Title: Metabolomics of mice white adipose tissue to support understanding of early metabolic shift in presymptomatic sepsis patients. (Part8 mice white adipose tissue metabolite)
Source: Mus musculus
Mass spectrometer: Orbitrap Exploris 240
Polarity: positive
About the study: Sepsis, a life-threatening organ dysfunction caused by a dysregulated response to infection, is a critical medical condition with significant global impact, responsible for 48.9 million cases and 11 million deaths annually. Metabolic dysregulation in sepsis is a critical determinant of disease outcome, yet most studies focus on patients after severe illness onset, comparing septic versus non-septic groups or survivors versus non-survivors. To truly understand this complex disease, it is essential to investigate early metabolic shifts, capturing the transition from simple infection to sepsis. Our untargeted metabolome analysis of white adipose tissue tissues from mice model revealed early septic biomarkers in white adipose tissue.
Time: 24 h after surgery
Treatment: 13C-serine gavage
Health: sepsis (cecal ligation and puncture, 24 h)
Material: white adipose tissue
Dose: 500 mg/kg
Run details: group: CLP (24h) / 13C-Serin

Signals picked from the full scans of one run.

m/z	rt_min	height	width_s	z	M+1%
333.300	6.46	7.4e4	158	-	-
421.256	6.47	3.4e5	3	-	-
389.588	6.47	3.0e5	5	3	52
156.102	6.47	2.6e5	4	-	-
253.164	6.47	2.6e5	3	-	-
686.847	6.47	2.2e5	3	2	76
598.667	6.47	1.4e5	3	-	-
838.665	6.47	1.3e5	3	-	-
766.409	6.47	1.2e5	3	-	-
188.128	6.47	9.1e4	4	-	-
174.112	6.47	9.0e4	4	-	-
657.687	6.48	7.7e5	3	3	117
583.377	6.48	7.5e5	5	2	73
668.332	6.48	6.4e5	3	3	107
72.263	6.48	5.5e5	2	-	-
72.300	6.48	5.5e5	2	-	-
72.337	6.48	3.6e5	2	-	-
667.997	6.48	2.8e5	3	-	-
245.186	6.48	2.6e5	2	-	-
460.239	6.48	2.4e5	3	-	-
663.344	6.48	1.9e5	3	-	-
359.229	6.48	1.8e5	3	-	-
588.279	6.48	1.7e5	3	3	101
222.149	6.48	1.5e5	5	-	-
675.660	6.48	1.4e5	3	-	-
205.083	6.49	8.8e5	4	1	12
371.228	6.49	6.9e5	3	-	-
564.314	6.49	6.5e5	3	-	-
450.761	6.49	3.9e5	3	2	52
334.179	6.49	3.4e5	3	-	-
328.197	6.49	2.1e5	3	-	-
158.118	6.49	1.5e5	5	-	-
131.070	6.49	7.3e4	76	-	-
430.244	6.50	8.2e5	3	-	-
656.368	6.50	6.3e5	3	2	68
263.142	6.50	2.5e5	3	-	-
723.371	6.50	1.8e5	3	-	-
746.707	6.50	1.7e5	2	-	-
489.209	6.50	1.3e5	3	-	-
218.139	6.50	9.5e4	3	-	-
179.128	6.50	9.5e4	7	-	-
114.066	6.50	7.5e4	27	-	-
683.855	6.51	1.7e5	3	2	74
781.149	6.51	1.3e5	3	3	98
191.128	6.51	9.8e4	5	-	-
265.155	6.53	8.4e5	3	-	-
446.260	6.53	5.0e5	3	1	19
414.249	6.53	3.4e5	3	-	-
475.733	6.53	3.0e5	3	-	-
666.430	6.53	1.6e5	3	-	-
665.289	6.53	1.3e5	3	-	-
565.297	6.53	1.2e5	3	-	-
174.149	6.54	7.0e5	3	-	-
297.191	6.54	1.6e5	3	-	-
314.217	6.54	1.3e5	4	-	-
948.464	6.54	1.3e5	3	2	68
160.133	6.54	1.2e5	5	-	-
948.712	6.54	1.1e5	3	-	-
478.241	6.55	3.4e5	3	2	45
672.387	6.55	2.7e5	3	-	-
672.220	6.55	2.4e5	3	3	94
787.913	6.55	1.4e5	3	-	-
99.044	6.55	1.3e5	7	-	-
702.372	6.55	1.3e5	3	-	-
672.722	6.55	1.2e5	3	-	-
217.107	6.55	1.1e5	4	-	-
157.086	6.55	7.6e4	7	-	-
154.123	6.55	7.2e4	5	-	-
503.325	6.56	5.5e5	3	1	30
252.166	6.56	5.0e5	3	2	28
334.180	6.56	4.3e5	3	-	-
372.202	6.56	4.2e5	3	-	-
536.475	6.56	3.3e5	3	-	-
683.821	6.56	2.5e5	3	2	93
676.088	6.56	2.5e5	3	-	-
738.715	6.56	2.5e5	3	3	132
195.088	6.56	2.4e5	3	-	-
537.077	6.56	2.1e5	2	-	-
900.781	6.56	2.0e5	3	3	128
253.164	6.56	1.9e5	3	-	-
911.425	6.56	1.8e5	3	3	150
387.260	6.56	1.7e5	4	-	-
418.265	6.56	1.7e5	3	-	-
345.213	6.56	1.6e5	3	-	-
675.837	6.56	1.6e5	3	-	-
213.073	6.56	1.6e5	3	-	-
749.385	6.56	7.4e4	3	-	-
536.876	6.57	4.6e5	3	-	-
536.675	6.57	4.4e5	3	-	-
729.054	6.57	4.1e5	3	3	109
684.072	6.57	2.8e5	3	2	46
478.272	6.57	2.8e5	3	-	-
504.265	6.57	1.4e5	3	-	-
710.056	6.57	1.3e5	3	-	-
631.203	6.57	1.2e5	3	-	-
631.036	6.57	1.2e5	3	-	-
757.444	6.57	8.5e4	3	-	-
332.218	6.58	7.4e5	3	-	-
304.166	6.58	4.1e5	3	-	-
665.825	6.58	2.6e5	3	-	-
223.154	6.58	2.6e5	5	-	-
415.253	6.58	1.5e5	3	-	-
201.123	6.58	1.5e5	4	-	-
604.024	6.58	1.3e5	3	3	95
437.274	6.59	8.3e5	3	2	39
818.660	6.59	2.6e5	3	-	-
818.410	6.59	2.4e5	3	2	73
507.246	6.59	1.1e5	3	-	-
177.091	6.59	8.6e4	3	-	-
458.309	6.60	8.2e5	3	-	-
245.186	6.60	6.5e5	3	-	-
582.271	6.60	3.9e5	3	1	30
372.223	6.60	1.9e5	3	-	-
819.161	6.60	1.1e5	3	-	-
419.743	6.60	9.4e4	3	-	-
848.767	6.61	4.7e5	3	3	138
490.286	6.61	4.4e5	3	-	-
637.077	6.61	3.9e5	3	-	-
373.281	6.61	3.7e5	3	-	-
497.480	6.61	3.5e5	3	2	57
636.827	6.61	3.2e5	3	2	89
225.160	6.61	2.6e5	3	-	-
704.857	6.61	2.5e5	3	-	-
511.793	6.61	2.3e5	3	2	54
687.098	6.61	2.0e5	3	2	73
939.473	6.61	2.0e5	3	-	-
686.847	6.61	1.4e5	3	2	113
915.460	6.61	1.2e5	3	3	180
704.606	6.61	1.2e5	3	2	140
407.236	6.63	5.6e5	3	2	45
478.266	6.63	4.3e5	3	3	57
187.096	6.63	3.8e5	3	-	-
652.116	6.63	3.3e5	3	-	-
716.894	6.63	2.8e5	3	-	-
171.102	6.63	2.6e5	7	-	-
652.367	6.63	2.2e5	3	-	-
716.709	6.63	2.2e5	5	3	102
727.331	6.63	1.8e5	3	2	65
209.078	6.63	1.4e5	3	-	-
111.080	6.63	1.3e5	18	-	-
151.075	6.63	1.1e5	3	-	-
204.123	6.63	1.0e5	5	-	-
768.703	6.63	7.7e4	3	-	-
761.445	6.64	3.1e5	3	3	145
472.603	6.64	2.7e5	3	3	68
591.020	6.64	2.7e5	3	3	95
568.345	6.64	1.9e5	4	2	62
853.438	6.64	1.5e5	3	3	155
521.694	6.64	1.4e5	3	-	-
462.291	6.64	1.2e5	3	-	-
158.096	6.64	9.9e4	327	-	-
548.291	6.64	9.5e4	4	-	-
394.257	6.64	8.0e4	3	-	-
334.223	6.65	4.3e5	3	-	-
262.165	6.65	2.7e5	3	-	-
697.713	6.65	1.5e5	3	3	119
851.083	6.65	1.3e5	3	-	-
358.244	6.65	1.2e5	6	-	-
212.118	6.66	6.9e5	3	-	-
316.223	6.66	5.1e5	3	-	-
328.223	6.66	4.8e5	3	-	-
338.205	6.66	2.1e5	4	-	-
213.160	6.66	1.9e5	4	-	-
675.720	6.66	1.5e5	3	-	-
604.985	6.67	5.6e5	3	3	99
437.240	6.67	3.0e5	3	-	-
562.299	6.67	2.8e5	3	-	-
302.207	6.67	2.1e5	6	-	-
685.172	6.67	1.9e5	3	-	-
160.133	6.67	1.8e5	3	-	-
199.126	6.67	1.7e5	19	-	-
350.254	6.67	1.5e5	3	-	-
142.123	6.67	1.2e5	3	-	-
712.036	6.67	1.2e5	3	-	-
97.101	6.67	9.4e4	7	-	-
647.026	6.67	8.9e4	3	-	-
143.070	6.67	7.7e4	5	-	-
685.775	6.67	7.5e4	3	-	-
238.099	6.68	7.1e5	3	-	-
681.377	6.68	6.9e5	3	-	-
856.464	6.68	4.1e5	3	-	-
479.262	6.68	4.0e5	3	-	-
534.312	6.68	4.0e5	3	-	-
856.213	6.68	3.4e5	4	2	73
864.197	6.68	2.7e5	3	-	-
198.160	6.68	2.6e5	3	-	-
663.770	6.68	2.4e5	3	-	-
685.374	6.68	2.2e5	3	-	-
855.958	6.68	2.2e5	5	-	-
240.096	6.68	2.0e5	3	-	-
691.559	6.68	2.0e5	2	-	-
583.339	6.68	1.8e5	3	-	-
863.946	6.68	1.7e5	2	2	152
253.116	6.68	1.6e5	3	-	-
807.201	6.68	1.6e5	3	2	84
487.264	6.68	1.5e5	3	-	-
717.377	6.68	1.5e5	3	-	-
691.761	6.68	1.5e5	3	-	-
729.174	6.68	1.5e5	5	-	-
864.700	6.68	1.4e5	3	-	-
646.164	6.68	1.2e5	3	-	-
645.963	6.68	1.1e5	3	-	-
186.112	6.68	1.1e5	4	-	-
248.113	6.68	7.2e4	19	-	-
217.155	6.69	5.8e5	3	-	-
828.960	6.69	5.4e5	3	2	63
245.186	6.69	5.3e5	3	-	-
696.899	6.69	4.9e5	3	-	-
828.708	6.69	3.6e5	3	2	129
728.671	6.69	3.4e5	3	-	-
697.066	6.69	3.1e5	3	-	-
416.249	6.69	2.8e5	3	-	-
663.570	6.69	2.7e5	3	-	-
663.369	6.69	2.4e5	4	-	-
483.647	6.69	2.1e5	7	3	103
728.421	6.69	1.9e5	3	2	144
146.118	6.69	1.7e5	3	-	-
807.454	6.69	1.7e5	3	-	-
629.645	6.69	1.6e5	3	-	-
697.233	6.69	1.6e5	3	-	-
663.971	6.69	1.0e5	3	-	-
208.133	6.69	9.4e4	7	-	-
657.319	6.69	7.4e4	5	-	-
173.079	6.69	7.2e4	13	-	-
236.072	6.69	7.1e4	58	-	-
804.414	6.70	8.5e5	3	2	58
332.218	6.70	7.1e5	3	-	-
804.164	6.70	4.4e5	3	2	156
652.363	6.70	2.7e5	4	3	110
360.195	6.70	2.7e5	3	-	-
360.213	6.70	2.3e5	3	-	-
165.091	6.70	2.3e5	5	-	-
643.933	6.70	2.2e5	3	-	-
724.967	6.70	1.5e5	7	2	78
596.290	6.70	1.5e5	3	-	-
375.130	6.70	1.4e5	3	-	-
788.825	6.70	1.1e5	3	-	-
267.180	6.71	3.6e5	7	-	-
336.138	6.71	2.3e5	3	-	-
759.854	6.71	2.0e5	3	-	-
879.435	6.71	1.9e5	3	2	75
696.352	6.71	1.1e5	3	-	-
621.025	6.71	1.1e5	3	3	136
148.039	6.71	9.7e4	6	-	-
121.101	6.71	8.6e4	7	-	-
128.071	6.71	7.9e4	113	-	-
887.735	6.72	8.7e5	3	-	-
887.485	6.72	8.7e5	3	2	64
710.391	6.72	5.2e5	3	-	-
887.234	6.72	4.6e5	3	1	76
73.065	6.72	3.3e5	7	-	-
710.189	6.72	3.2e5	3	-	-
710.590	6.72	2.8e5	3	-	-
185.117	6.72	2.7e5	5	-	-
336.192	6.72	2.7e5	3	-	-
694.338	6.72	2.6e5	3	2	57
684.561	6.72	2.4e5	2	-	-
684.762	6.72	2.2e5	3	-	-
709.990	6.72	1.9e5	4	-	-
684.967	6.72	1.9e5	6	-	-
855.451	6.72	1.8e5	3	-	-
710.792	6.72	1.7e5	3	-	-
860.414	6.72	1.6e5	3	-	-
860.214	6.72	1.6e5	2	-	-
295.115	6.72	1.4e5	3	-	-
860.615	6.72	1.3e5	3	-	-
357.215	6.74	8.5e5	3	2	43
275.113	6.74	7.7e5	7	1	13
186.149	6.74	6.7e5	3	-	-
713.423	6.74	5.7e5	3	1	35
315.105	6.74	4.5e5	6	1	14
393.755	6.74	2.5e5	4	2	41
578.339	6.74	2.2e5	3	-	-
534.637	6.74	2.0e5	3	3	119
129.091	6.74	1.4e5	5	-	-
227.022	6.74	1.1e5	7	-	-
702.351	6.74	1.0e5	4	-	-
83.085	6.74	9.5e4	15	-	-
306.191	6.75	3.6e5	3	-	-
143.107	6.75	2.5e5	25	-	-
687.643	6.75	2.5e5	3	2	47
651.870	6.75	2.3e5	3	-	-
373.245	6.75	2.3e5	3	-	-
808.168	6.75	1.8e5	3	-	-
687.393	6.75	1.5e5	3	2	121
808.420	6.75	1.5e5	4	-	-
169.122	6.75	1.4e5	9	-	-
646.334	6.75	1.2e5	3	-	-
366.202	6.75	1.2e5	5	-	-
801.446	6.75	1.1e5	3	-	-
271.115	6.75	8.6e4	3	-	-
340.260	6.76	5.6e5	3	-	-
251.139	6.76	4.9e5	3	-	-
206.154	6.76	4.3e5	4	-	-
123.117	6.76	4.2e5	3	-	-
683.338	6.76	3.4e5	3	3	92
754.926	6.76	2.8e5	3	2	103
107.085	6.76	2.5e5	11	-	-
209.115	6.76	2.1e5	3	-	-
151.112	6.76	1.2e5	5	-	-
524.829	6.76	1.0e5	3	-	-
760.872	6.77	4.5e5	3	2	82
578.851	6.77	3.5e5	3	2	56
215.125	6.77	3.4e5	5	-	-
849.473	6.77	3.3e5	5	-	-
310.150	6.77	3.3e5	5	-	-
898.172	6.77	2.8e5	3	2	55
898.422	6.77	2.4e5	3	-	-
849.808	6.77	2.3e5	3	-	-
707.264	6.77	2.2e5	2	-	-
460.276	6.77	2.2e5	3	-	-
850.142	6.77	1.4e5	3	-	-
180.102	6.77	1.3e5	3	-	-
897.921	6.77	1.1e5	3	-	-
245.100	6.77	1.1e5	81	-	-
617.305	6.78	8.8e5	3	2	63
193.143	6.78	6.2e5	5	-	-
233.102	6.78	4.8e5	5	-	-
782.812	6.78	3.3e5	3	-	-
782.955	6.78	2.9e5	3	-	-
293.123	6.78	2.6e5	4	-	-
67.369	6.78	2.6e5	3	-	-
528.761	6.78	2.1e5	3	-	-
857.467	6.78	2.0e5	3	-	-
913.114	6.78	1.8e5	3	3	153
707.551	6.78	1.5e5	3	-	-
851.087	6.78	1.2e5	3	-	-
571.816	6.79	4.9e5	3	2	60
346.324	6.79	3.1e5	3	3	72
675.854	6.79	2.7e5	3	2	93
728.363	6.79	2.7e5	4	-	-
738.874	6.79	2.7e5	3	-	-
782.669	6.79	2.2e5	3	-	-
789.385	6.79	2.1e5	4	-	-
783.098	6.79	1.9e5	3	-	-
746.857	6.79	1.8e5	3	-	-
721.712	6.79	1.7e5	6	-	-
750.983	6.79	1.4e5	3	-	-
402.270	6.79	1.2e5	5	-	-
97.065	6.79	1.1e5	40	-	-
117.070	6.79	8.5e4	3	-	-
559.092	6.80	8.1e5	3	-	-
577.640	6.80	6.8e5	3	3	96
704.358	6.80	6.5e5	3	2	43
515.214	6.80	6.2e5	3	-	-
712.343	6.80	6.0e5	2	2	56
607.346	6.80	5.6e5	3	1	39
721.007	6.80	4.0e5	2	-	-
559.693	6.80	4.0e5	3	-	-
949.454	6.80	3.7e5	3	-	-
712.594	6.80	3.4e5	3	-	-
704.108	6.80	3.3e5	3	2	138
949.790	6.80	2.9e5	2	-	-
720.809	6.80	2.9e5	3	-	-
117.091	6.80	2.8e5	7	-	-
509.943	6.80	2.5e5	3	-	-
401.276	6.80	1.7e5	3	-	-
938.474	6.80	1.6e5	3	3	242
750.697	6.80	1.1e5	4	-	-
322.915	6.80	1.1e5	62	-	-
131.961	6.80	9.2e4	40	-	-
283.263	6.80	7.8e4	80	-	-
784.610	6.81	2.8e5	3	-	-
833.936	6.81	2.4e5	3	-	-
188.093	6.81	2.2e5	3	-	-
784.324	6.81	2.1e5	3	-	-
88.021	6.81	2.0e5	4	-	-
328.233	6.81	2.0e5	4	-	-
311.206	6.81	1.6e5	4	-	-
101.060	6.81	1.6e5	11	-	-
686.779	6.81	1.5e5	3	-	-
116.986	6.81	1.5e5	68	-	-
199.097	6.81	8.7e4	6	-	-
792.192	6.82	3.6e5	3	-	-
792.291	6.82	3.5e5	3	-	-
792.391	6.82	3.3e5	2	-	-
622.301	6.82	2.3e5	5	2	68
880.100	6.82	2.3e5	3	-	-
127.075	6.82	1.6e5	19	-	-
720.173	6.82	1.1e5	4	-	-
803.589	6.83	6.0e5	3	-	-
407.266	6.83	5.4e5	3	-	-
803.302	6.83	4.6e5	3	-	-
792.091	6.83	3.6e5	3	2	53
316.223	6.83	2.8e5	3	-	-
937.519	6.83	1.4e5	5	-	-
811.303	6.83	1.1e5	3	-	-
130.963	6.83	1.0e5	64	-	-
188.128	6.85	8.3e5	3	-	-
803.445	6.85	4.9e5	5	-	-
803.732	6.85	4.6e5	3	-	-
415.735	6.85	3.8e5	3	-	-
803.875	6.85	3.3e5	3	-	-
153.091	6.85	3.3e5	6	-	-
152.107	6.85	3.3e5	3	-	-
703.517	6.85	3.0e5	3	-	-
758.918	6.85	2.9e5	3	-	-
804.019	6.85	2.8e5	3	-	-
202.144	6.85	2.8e5	3	-	-
125.096	6.85	2.5e5	17	-	-
